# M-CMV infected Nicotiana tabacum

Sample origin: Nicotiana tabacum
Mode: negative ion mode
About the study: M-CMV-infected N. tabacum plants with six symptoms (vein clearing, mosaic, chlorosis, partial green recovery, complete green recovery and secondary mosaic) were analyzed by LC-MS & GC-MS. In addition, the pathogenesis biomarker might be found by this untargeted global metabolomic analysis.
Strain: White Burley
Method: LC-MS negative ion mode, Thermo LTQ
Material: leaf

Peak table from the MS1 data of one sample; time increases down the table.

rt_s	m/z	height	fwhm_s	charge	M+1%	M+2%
368	643.8	1.2e3	8	-	-	-
368	270.4	1.1e3	9	-	-	-
368	387.6	9.4e2	6	-	-	-
368	385.5	8.7e2	3	-	-	-
368	693.6	8.2e2	6	-	-	-
368	967.6	7.5e2	2	-	-	-
368	829.8	4.0e3	11	-	-	-
368	722.7	3.5e3	9	-	-	-
368	398.1	3.1e3	13	-	-	-
368	795.7	3.0e3	9	-	-	-
368	673.7	2.6e3	12	-	-	-
368	772.8	2.5e3	7	-	-	-
368	871.5	2.3e3	2	-	-	-
368	812.7	1.5e3	10	-	-	-
368	521.7	1.5e3	9	-	-	-
368	782.7	1.4e3	11	-	-	-
368	756.8	1.2e3	4	-	-	-
369	749.7	5.8e3	10	-	-	-
369	396.4	4.3e3	6	-	-	-
369	778.3	2.9e3	4	-	-	-
369	395.7	2.1e3	6	-	-	-
369	931.8	1.3e3	2	-	-	-
369	507.6	1.2e3	4	-	-	-
369	949.7	1.1e3	5	-	-	-
369	861.8	9.5e2	4	-	-	-
369	174.1	7.9e2	9	-	-	-
369	611.7	7.9e2	5	-	-	-
369	766.7	5.4e3	12	-	-	-
369	767.6	5.2e3	5	-	-	-
369	863.7	3.0e3	12	1	86	-
369	735.8	2.2e3	3	-	-	-
369	691.7	1.5e3	12	-	-	-
369	506.6	1.3e3	7	-	-	-
369	130.1	1.0e3	4	-	-	-
369	593.6	9.1e2	14	-	-	-
369	961.8	8.8e2	5	-	-	-
370	477.6	5.2e3	21	-	-	-
370	102.0	5.1e3	48	-	-	-
370	520.6	3.7e3	19	-	-	-
370	474.9	3.2e3	11	-	-	-
370	669.6	2.2e3	4	-	-	-
370	657.7	1.6e3	8	-	-	-
370	125.0	1.4e3	29	-	-	-
370	904.8	1.4e3	5	-	-	-
370	301.3	1.3e3	4	-	-	-
370	265.2	1.1e3	6	-	-	-
370	200.2	8.8e2	3	-	-	-
370	118.1	8.5e2	4	-	-	-
370	897.5	8.3e2	6	-	-	-
370	980.8	7.6e2	3	-	-	-
370	587.6	3.9e3	11	1	45	-
370	796.7	3.8e3	9	-	-	-
370	825.6	2.4e3	7	-	-	-
370	641.6	2.3e3	7	-	-	-
370	697.5	2.2e3	4	-	-	-
370	826.6	2.2e3	9	-	-	-
370	822.5	2.1e3	5	-	-	-
370	535.6	1.7e3	13	-	-	-
370	813.6	1.6e3	8	-	-	-
370	687.6	1.5e3	8	-	-	-
370	120.1	1.4e3	29	-	-	-
370	494.6	1.3e3	9	-	-	-
370	893.7	1.3e3	5	-	-	-
370	948.5	1.1e3	4	-	-	-
370	591.7	1.0e3	9	-	-	-
370	703.7	9.5e2	5	-	-	-
370	590.7	8.3e2	5	-	-	-
370	465.7	8.0e2	5	-	-	-
371	886.7	4.8e3	5	-	-	-
371	636.7	4.5e3	13	-	-	-
371	716.7	3.4e3	9	-	-	-
371	802.0	3.0e3	5	-	-	-
371	770.7	2.3e3	12	-	-	-
371	282.5	2.3e3	6	-	-	-
371	642.7	1.9e3	2	-	-	-
371	847.6	1.5e3	2	-	-	-
371	355.2	1.4e3	8	-	-	-
371	691.1	1.2e3	5	-	-	-
371	712.5	1.0e3	8	-	-	-
371	496.5	8.1e2	6	-	-	-
371	853.6	3.1e3	7	1	82	-
371	807.4	3.1e3	8	1	70	-
371	720.7	2.9e3	2	-	-	-
371	337.4	2.1e3	3	-	-	-
371	930.1	1.7e3	3	-	-	-
371	640.7	1.5e3	3	-	-	-
371	889.7	1.4e3	9	-	-	-
371	369.4	1.2e3	7	-	-	-
371	435.5	1.1e3	9	-	-	-
371	900.4	9.8e2	3	-	-	-
371	351.2	9.8e2	5	-	-	-
371	798.7	8.8e2	5	-	-	-
371	296.4	7.3e2	4	-	-	-
372	884.2	4.8e3	14	-	-	-
372	731.7	4.5e3	39	-	-	-
372	676.8	3.7e3	5	-	-	-
372	902.6	3.0e3	11	-	-	-
372	908.1	2.3e3	7	-	-	-
372	688.8	2.1e3	4	-	-	-
372	707.7	1.9e3	7	-	-	-
372	111.0	1.4e3	6	-	-	-
372	754.7	1.4e3	7	-	-	-
372	356.1	1.2e3	7	-	-	-
372	577.7	9.9e2	6	-	-	-
372	597.6	9.7e2	10	-	-	-
372	585.7	7.3e2	4	-	-	-
372	507.6	1.5e3	4	-	-	-
372	710.7	1.5e3	4	-	-	-
372	493.6	1.4e3	1	-	-	-
372	589.7	1.0e3	7	-	-	-
372	323.4	1.0e3	2	-	-	-
373	885.2	5.1e3	4	-	-	-
373	883.4	4.8e3	4	-	-	-
373	815.8	3.3e3	5	-	-	-
373	661.8	3.0e3	18	-	-	-
373	748.0	2.7e3	3	-	-	-
373	814.6	2.6e3	2	-	-	-
373	709.1	2.5e3	4	-	-	-
373	809.2	2.3e3	4	-	-	-
373	399.1	2.3e3	7	-	-	-
373	741.8	2.0e3	6	-	-	-
373	690.6	1.9e3	6	-	-	-
373	851.9	1.7e3	5	-	-	-
373	929.2	1.4e3	4	-	-	-
373	694.8	1.2e3	4	-	-	-
373	251.2	9.7e2	5	-	-	-
373	945.0	8.3e2	11	-	-	-
373	307.4	7.5e2	5	-	-	-
373	328.6	5.0e3	4	-	-	-
373	830.3	3.5e3	3	-	-	-
373	381.4	3.3e3	3	1	32	-
373	776.5	2.2e3	3	-	-	-
373	625.4	1.9e3	2	-	-	-
373	675.9	1.8e3	7	-	-	-
373	916.7	1.7e3	3	-	-	-
373	650.7	1.7e3	3	-	-	-
373	674.8	1.4e3	4	-	-	-
373	878.6	1.4e3	5	-	-	-
373	800.6	1.1e3	10	-	-	-
373	836.5	1.0e3	3	-	-	-
373	555.4	8.1e2	4	-	-	-
373	933.8	8.1e2	5	-	-	-
373	828.5	2.6e3	6	-	-	-
373	474.8	2.0e3	3	-	-	-
373	860.3	1.9e3	8	1	54	-
373	840.9	1.8e3	5	-	-	-
373	942.9	1.8e3	7	-	-	-
373	152.1	1.6e3	27	-	-	-
373	847.3	1.5e3	3	1	64	-
373	370.8	1.3e3	2	-	-	-
373	757.8	1.2e3	3	-	-	-
373	905.1	1.2e3	4	-	-	-
373	390.3	1.1e3	13	-	-	-
373	421.4	1.0e3	6	-	-	-
373	608.5	9.5e2	6	-	-	-
373	583.6	8.7e2	4	-	-	-
374	841.7	3.2e3	6	-	-	-
374	644.8	2.3e3	5	-	-	-
374	730.8	2.2e3	17	-	-	-
374	887.6	2.0e3	3	-	-	-
374	812.1	1.6e3	3	-	-	-
374	182.1	1.6e3	18	-	-	-
374	772.6	1.2e3	3	-	-	-
374	870.3	5.7e3	8	1	69	-
374	885.6	5.1e3	3	-	-	-
374	829.4	2.6e3	3	-	-	-
374	827.8	2.4e3	8	-	-	-
374	891.8	1.5e3	3	-	-	-
374	550.6	9.0e2	3	-	-	-
374	232.1	7.2e2	19	-	-	-
375	327.4	9.3e2	5	-	-	-
375	568.5	8.4e2	4	-	-	-
375	901.5	4.7e3	5	-	-	-
375	853.2	1.4e3	4	-	-	-
375	106.1	1.3e3	9	-	-	-
375	878.0	1.2e3	3	-	-	-
376	924.1	2.0e3	3	1	52	-
376	235.2	8.6e2	8	-	-	-
376	926.7	7.0e2	3	-	-	-
376	902.2	3.1e3	2	-	-	-
376	168.1	1.1e3	26	-	-	-
377	103.0	4.1e3	32	-	-	-
377	172.2	1.7e3	20	-	-	-
377	175.1	1.6e3	10	-	-	-
377	188.1	9.9e2	10	-	-	-
377	764.4	8.6e2	3	1	76	-
378	220.3	9.0e2	20	-	-	-
378	356.8	2.1e3	7	-	-	-
378	264.9	1.5e3	6	-	-	-
378	198.1	1.2e3	21	-	-	-
378	335.0	9.7e2	9	-	-	-
379	763.2	1.3e3	3	-	-	-
379	154.1	7.4e2	18	-	-	-
379	250.4	1.9e3	7	-	-	-
379	160.2	1.6e3	3	-	-	-
379	370.7	9.6e2	7	-	-	-
379	484.8	7.9e2	5	-	-	-
380	278.7	1.3e3	5	-	-	-
380	272.8	1.0e3	10	-	-	-
380	386.8	8.6e2	7	-	-	-
380	206.4	8.4e2	4	-	-	-
380	191.1	1.2e3	20	-	-	-
380	286.8	9.6e2	8	-	-	-
380	273.1	9.4e2	5	-	-	-
380	128.1	9.2e2	31	-	-	-
380	440.7	9.1e2	5	-	-	-
380	316.9	8.5e2	6	-	-	-
381	118.1	1.0e3	27	-	-	-
381	266.8	7.1e2	6	-	-	-
381	228.9	3.0e3	10	1	21	-
381	221.1	1.1e3	25	-	-	-
381	348.7	7.4e2	8	-	-	-
382	146.0	3.4e3	22	-	-	-
382	250.9	2.3e3	9	-	-	-
382	114.1	1.3e3	22	-	-	-
382	212.1	1.0e3	23	-	-	-
382	330.9	7.0e2	5	-	-	-
382	162.1	2.5e3	33	-	-	-
382	126.2	1.3e3	11	-	-	-
382	209.1	8.8e2	28	-	-	-
383	206.9	2.0e3	21	-	-	-
383	100.1	2.2e3	29	-	-	-
383	314.9	7.4e2	15	-	-	-
383	328.7	7.1e2	10	-	-	-
383	231.0	7.0e2	16	-	-	-
384	144.2	2.1e3	17	-	-	-
384	130.1	1.1e3	28	-	-	-
384	228.2	9.6e2	8	-	-	-
384	200.1	7.7e2	23	-	-	-
384	258.8	7.2e2	23	-	-	-
385	127.0	2.6e3	25	-	-	-
385	88.2	2.3e3	14	-	-	-
385	142.1	9.8e2	19	-	-	-
385	300.4	7.8e2	3	-	-	-
385	211.0	1.5e3	25	-	-	-
385	116.1	1.3e3	35	-	-	-
385	225.0	1.2e3	20	-	-	-
385	170.1	1.2e3	19	-	-	-
387	267.0	8.4e2	13	-	-	-
387	176.1	7.9e2	21	-	-	-
388	201.1	1.1e3	28	-	-	-
389	90.1	3.3e3	38	-	-	-
389	206.3	9.0e2	4	-	-	-
390	192.9	2.1e3	21	-	-	-
390	156.2	8.7e2	18	-	-	-
390	236.8	1.8e3	3	-	-	-
390	86.4	1.5e3	21	-	-	-
390	229.0	8.3e2	10	-	-	-
394	160.2	8.6e2	11	-	-	-
395	222.1	8.5e2	15	-	-	-
403	192.3	1.3e3	7	-	-	-
410	222.1	9.3e2	10	-	-	-
410	278.6	7.7e2	9	-	-	-
413	86.4	8.9e2	14	-	-	-
415	88.4	2.8e3	14	-	-	-
427	86.4	1.0e3	7	-	-	-
430	222.1	8.8e2	5	-	-	-
432	88.3	1.6e3	10	-	-	-
432	96.2	7.9e2	7	-	-	-
440	178.2	8.3e2	7	-	-	-
